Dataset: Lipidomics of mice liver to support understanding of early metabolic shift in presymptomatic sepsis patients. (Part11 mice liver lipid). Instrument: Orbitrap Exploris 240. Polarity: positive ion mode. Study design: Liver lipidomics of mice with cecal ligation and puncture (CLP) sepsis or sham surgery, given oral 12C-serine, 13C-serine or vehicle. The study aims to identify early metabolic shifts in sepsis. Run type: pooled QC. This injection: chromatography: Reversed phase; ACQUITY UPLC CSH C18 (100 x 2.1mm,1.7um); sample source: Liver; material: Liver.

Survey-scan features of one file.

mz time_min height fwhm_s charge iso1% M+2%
478.177 1.09 4.7e5 4 - - -
267.036 1.09 4.5e5 3 - - -
438.165 1.09 3.0e5 4 - - -
454.374 1.10 6.0e5 3 - - -
335.279 1.10 3.3e5 10 - - -
564.295 1.10 3.1e5 2 - - -
478.293 1.12 2.8e6 3 1 26 -
424.342 1.12 1.4e6 3 1 31 8
528.308 1.12 3.4e5 3 1 42 -
410.348 1.13 4.2e5 5 - - -
482.324 1.15 3.9e5 4 1 25 -
400.415 1.16 8.3e5 3 1 25 -
471.060 1.16 5.6e5 3 1 39 24
431.068 1.16 5.6e5 5 1 41 26
487.035 1.16 2.9e5 4 1 40 30
406.121 1.17 4.4e5 3 1 21 22
282.905 1.18 3.4e5 17 - - -
282.279 1.23 1.6e6 3 1 19 3
300.290 1.23 1.0e6 3 1 23 -
302.224 1.23 4.9e5 3 1 23 -
521.118 1.23 4.4e5 4 1 47 32
584.187 1.23 3.8e5 5 1 56 38
214.918 1.23 3.4e5 37 - - -
330.337 1.28 4.7e5 3 1 18 -
284.331 1.28 3.2e5 4 - - -
572.371 1.30 4.0e5 3 1 37 -
370.295 1.31 5.5e5 4 1 26 -
293.248 1.31 3.3e5 4 - - -
400.342 1.32 6.9e5 4 1 26 -
544.338 1.33 4.6e5 4 1 42 -
518.322 1.34 3.7e6 3 1 23 -
634.291 1.34 1.6e6 3 1 29 -
580.292 1.34 9.1e5 4 1 34 -
534.296 1.34 7.7e5 3 1 24 -
606.295 1.34 6.3e5 3 - - -
302.305 1.34 5.7e5 3 - - -
482.137 1.34 5.6e5 3 1 30 -
442.368 1.34 4.5e5 4 - - -
447.099 1.34 4.0e5 4 1 45 -
510.167 1.34 3.9e5 3 1 51 -
650.264 1.34 3.4e5 3 - - -
317.247 1.34 3.3e5 3 - - -
478.329 1.34 3.2e5 4 - - -
309.242 1.36 7.4e5 5 1 24 -
300.145 1.36 3.1e5 37 - - -
494.137 1.37 2.2e6 2 1 42 -
431.068 1.37 1.5e6 3 - - -
449.079 1.38 2.9e6 3 1 39 -
426.358 1.39 1.2e6 3 - - -
229.001 1.40 2.1e6 4 - - -
506.172 1.40 1.4e6 5 - - -
494.173 1.41 4.1e6 5 1 52 -
203.086 1.41 3.9e6 5 - - -
226.042 1.41 3.3e6 3 - - -
322.078 1.41 2.9e6 3 - - -
341.108 1.41 2.8e6 3 - - -
227.040 1.41 2.3e6 4 - - -
462.146 1.41 2.3e6 4 - - -
547.083 1.41 1.5e6 3 - - -
227.449 1.41 1.4e6 4 - - -
524.362 1.41 9.4e5 5 - - -
375.095 1.43 3.1e6 4 - - -
604.363 1.43 2.9e6 4 1 40 -
241.074 1.43 2.1e6 4 - - -
531.274 1.43 2.1e6 5 - - -
250.038 1.43 2.1e6 3 - - -
283.030 1.43 1.7e6 5 - - -
623.064 1.43 1.1e6 4 - - -
489.108 1.43 9.0e5 5 - - -
487.353 1.47 5.2e5 3 - - -
282.905 1.47 3.5e5 30 - - -
482.405 1.48 3.0e5 9 - - -
224.128 1.49 1.1e6 31 - - -
368.352 1.49 6.4e5 3 - - -
300.145 1.50 3.4e5 30 - - -
568.155 1.51 2.0e6 3 1 48 42
505.087 1.51 1.8e6 4 1 46 28
431.068 1.51 6.2e5 4 1 42 30
561.053 1.51 5.3e5 3 1 51 41
582.171 1.51 3.5e5 3 - - -
545.079 1.52 6.7e5 3 1 42 -
412.379 1.55 3.7e5 3 1 31 -
654.332 1.56 2.7e6 3 1 33 9
373.081 1.56 1.3e6 3 1 27 18
637.305 1.56 7.1e5 4 1 34 -
471.060 1.56 2.9e5 3 1 35 -
710.394 1.57 1.1e6 3 1 47 13
682.363 1.57 8.9e5 4 1 43 10
510.355 1.59 1.1e6 5 1 32 7
259.206 1.63 7.7e5 4 1 20 -
630.173 1.63 3.3e5 4 - - -
595.137 1.65 4.8e5 4 - - -
658.205 1.65 3.5e5 4 1 57 44
613.147 1.65 3.4e5 4 1 57 43
596.138 1.65 3.0e5 4 - - -
523.097 1.71 2.6e6 6 1 44 29
505.087 1.71 2.4e6 4 1 45 29
540.124 1.71 2.3e6 4 1 48 32
568.155 1.71 1.2e6 5 - - -
569.156 1.71 7.5e5 5 1 59 21
429.089 1.71 7.2e5 6 1 33 19
561.053 1.71 5.3e5 4 1 36 41
545.079 1.71 3.5e5 7 1 43 30
630.173 1.72 4.3e5 5 1 63 48
650.439 1.72 3.9e5 8 1 40 10
355.070 1.78 1.2e6 7 1 30 18
382.368 1.81 1.0e6 4 1 26 5
358.368 1.81 7.6e5 4 1 25 -
373.081 1.81 5.9e5 4 1 32 17
521.118 1.81 5.7e5 4 1 44 24
300.290 1.82 4.9e5 3 1 18 -
584.187 1.83 3.4e5 8 1 41 30
428.374 1.86 2.9e5 5 1 27 -
540.124 1.87 1.3e6 4 1 47 32
561.053 1.87 4.6e5 4 1 52 44
582.171 1.87 4.2e5 3 1 44 -
568.155 1.88 1.6e6 4 1 54 36
505.087 1.88 9.3e5 5 1 49 -
546.353 1.90 1.0e6 4 1 32 -
608.324 1.90 5.3e5 5 1 26 -
427.303 1.91 5.4e5 3 1 22 -
662.322 1.91 4.0e5 3 1 33 -
454.389 1.92 3.0e5 4 1 28 -
523.097 1.97 2.2e6 3 - - -
269.226 1.97 2.1e6 2 - - -
298.347 1.97 1.4e6 2 - - -
267.000 1.99 2.7e6 5 - - -
570.190 1.99 2.2e6 6 - - -
581.189 2.00 3.4e6 5 - - -
300.062 2.00 3.4e6 4 - - -
268.978 2.00 3.2e6 4 - - -
227.451 2.00 2.9e6 5 - - -
504.108 2.00 2.6e6 4 - - -
227.022 2.01 4.6e6 5 - - -
248.059 2.01 4.4e6 5 - - -
569.193 2.01 3.0e6 5 - - -
580.192 2.01 2.9e6 4 - - -
429.088 2.01 2.8e6 5 - - -
207.033 2.01 2.1e6 5 - - -
226.042 2.02 1.4e6 5 - - -
284.331 2.03 4.0e6 3 - - -
540.123 2.07 1.9e6 4 1 49 30
238.099 2.07 3.8e5 38 - - -
508.340 2.07 3.4e5 3 - - -
523.097 2.08 2.1e6 4 1 46 37
597.116 2.08 1.5e6 4 1 55 41
568.157 2.08 9.2e5 3 1 46 31
642.174 2.08 5.1e5 5 1 50 -
501.086 2.08 3.6e5 2 - - -
616.142 2.09 1.1e6 11 1 39 -
360.362 2.11 3.2e5 47 1 32 -
580.106 2.14 3.8e5 7 - - -
567.177 2.14 3.5e5 6 - - -
685.520 2.15 1.1e6 4 1 27 -
797.475 2.15 7.5e5 4 1 38 -
480.157 2.15 6.8e5 8 1 42 -
499.189 2.15 6.0e5 5 1 28 -
714.473 2.15 5.0e5 3 1 37 -
401.247 2.15 4.3e5 5 1 30 -
399.259 2.15 3.8e5 5 1 28 -
236.168 2.15 3.4e5 5 - - -
415.237 2.16 3.8e6 5 1 25 3
707.503 2.16 2.9e6 4 1 43 14
690.533 2.16 2.9e6 4 - - -
685.577 2.16 2.6e6 4 - - -
713.511 2.16 9.0e5 3 1 41 -
735.485 2.16 8.7e5 4 1 45 22
712.590 2.16 8.1e5 3 - - -
373.081 2.16 8.1e5 5 1 33 -
706.507 2.16 6.7e5 4 - - -
713.611 2.16 5.0e5 5 - - -
769.471 2.16 4.6e5 4 - - -
515.396 2.16 4.4e5 3 - - -
729.536 2.16 3.6e5 3 1 55 -
669.155 2.16 3.4e5 3 1 63 -
791.453 2.16 3.1e5 5 1 48 -
762.504 2.16 3.0e5 3 1 39 -
447.100 2.17 2.7e6 4 1 39 25
429.089 2.17 1.1e6 4 1 39 21
313.274 2.17 1.0e6 4 1 18 -
483.226 2.17 9.8e5 6 1 23 -
331.284 2.17 8.3e5 5 1 25 -
683.543 2.17 6.3e5 4 1 38 -
371.240 2.17 4.1e5 5 1 25 -
369.240 2.17 4.0e5 5 - - -
538.387 2.17 3.4e5 4 - - -
241.074 2.18 4.4e5 4 - - -
741.640 2.18 3.4e5 7 - - -
714.605 2.19 2.3e6 6 1 47 14
533.280 2.19 2.0e6 4 1 34 -
742.636 2.19 1.4e6 7 1 50 12
614.143 2.20 2.8e6 11 1 53 -
597.116 2.20 1.7e6 4 1 49 36
228.196 2.20 4.0e5 5 - - -
431.384 2.22 6.3e5 3 1 32 -
642.174 2.22 4.4e5 4 - - -
408.308 2.22 3.1e5 3 - - -
476.217 2.23 4.6e6 3 1 35 18
448.185 2.23 3.1e6 3 1 32 21
505.087 2.23 1.1e6 5 1 45 38
